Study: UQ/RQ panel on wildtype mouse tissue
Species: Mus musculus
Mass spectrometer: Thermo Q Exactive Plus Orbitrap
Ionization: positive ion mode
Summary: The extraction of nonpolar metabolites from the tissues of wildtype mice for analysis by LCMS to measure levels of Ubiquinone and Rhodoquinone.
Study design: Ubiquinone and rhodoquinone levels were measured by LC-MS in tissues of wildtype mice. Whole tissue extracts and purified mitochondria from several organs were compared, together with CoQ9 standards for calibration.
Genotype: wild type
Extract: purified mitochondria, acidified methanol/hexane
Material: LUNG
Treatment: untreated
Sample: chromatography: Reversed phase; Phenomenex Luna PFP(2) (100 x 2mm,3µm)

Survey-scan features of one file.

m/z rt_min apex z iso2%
604.350 9.70 1.7e4 - -
608.388 9.70 4.5e4 1 -
766.529 9.70 4.2e4 - -
696.430 9.70 2.5e4 - -
613.343 9.70 2.4e4 1 -
854.585 9.70 2.3e4 1 -
685.393 9.70 5.0e4 - -
652.415 9.70 3.2e4 - -
657.369 9.70 1.9e4 - -
601.859 9.70 1.7e4 - -
872.716 9.70 1.4e4 - -
796.535 9.70 3.1e4 - -
748.539 9.70 2.8e4 - -
793.599 9.70 2.4e4 - -
757.570 9.70 2.0e4 - -
638.648 9.70 1.8e4 - -
621.897 9.70 1.3e4 - -
870.707 9.71 3.5e4 - -
739.513 9.71 2.6e4 - -
733.558 9.71 5.0e4 - -
780.581 9.71 4.8e4 1 -
750.537 9.71 4.3e4 - -
792.570 9.71 3.0e4 - -
746.568 9.71 2.7e4 - -
754.564 9.71 2.5e4 - -
770.568 9.71 2.5e4 - -
772.514 9.71 2.2e4 - -
836.621 9.71 2.1e4 - -
804.591 9.71 2.1e4 - -
649.436 9.71 2.0e4 1 44
686.403 9.71 2.0e4 - -
801.606 9.71 1.5e4 - -
759.445 9.71 1.3e4 - -
861.503 9.71 1.6e4 - -
628.005 9.71 1.4e4 1 -
747.558 9.71 1.3e4 - -
639.639 9.71 1.3e4 - -
688.518 9.71 1.3e4 - -
837.483 9.71 4.4e4 - -
794.581 9.71 2.7e4 - -
955.805 9.71 2.6e4 - -
662.720 9.71 2.3e4 - -
864.528 9.71 1.9e4 - -
853.476 9.71 1.5e4 - -
612.719 9.72 3.7e4 - -
648.674 9.72 3.6e4 - -
678.693 9.72 3.1e4 - -
947.563 9.72 2.8e4 - -
658.696 9.72 2.8e4 - -
649.673 9.72 2.6e4 - -
838.508 9.72 2.4e4 - -
871.722 9.72 2.2e4 - -
677.699 9.72 2.1e4 - -
650.677 9.72 1.8e4 - -
692.163 9.72 1.8e4 - -
729.566 9.72 1.7e4 - -
799.608 9.72 1.6e4 - -
698.666 9.72 1.5e4 - -
619.687 9.72 1.5e4 - -
965.571 9.72 1.4e4 - -
613.719 9.72 3.6e4 1 45
808.590 9.72 3.4e4 - -
647.677 9.72 3.0e4 - -
681.697 9.72 2.6e4 - -
819.612 9.72 2.3e4 - -
635.771 9.72 2.1e4 - -
858.697 9.72 2.0e4 - -
813.673 9.72 1.9e4 - -
661.714 9.72 1.8e4 - -
607.777 9.72 1.8e4 - -
659.690 9.72 1.7e4 - -
838.656 9.72 1.7e4 - -
717.678 9.72 1.6e4 - -
986.426 9.72 1.6e4 - -
831.627 9.72 1.5e4 - -
670.655 9.72 1.3e4 - -
611.717 9.72 3.2e4 - -
812.632 9.72 2.9e4 - -
680.689 9.72 2.8e4 - -
679.701 9.72 2.7e4 - -
691.734 9.72 2.7e4 - -
863.516 9.72 2.5e4 - -
699.756 9.72 2.3e4 - -
716.661 9.72 2.0e4 - -
821.608 9.72 2.0e4 - -
682.700 9.72 1.9e4 - -
657.692 9.72 1.9e4 - -
619.773 9.72 1.8e4 - -
660.709 9.72 1.8e4 - -
937.556 9.72 1.7e4 - -
617.784 9.72 1.6e4 - -
692.920 9.72 1.6e4 - -
900.555 9.72 1.5e4 - -
771.582 9.72 1.5e4 - -
801.616 9.72 1.3e4 - -
668.643 9.72 1.3e4 - -
621.751 9.72 4.7e4 - -
631.782 9.72 4.5e4 - -
623.742 9.72 4.3e4 - -
690.737 9.72 3.4e4 - -
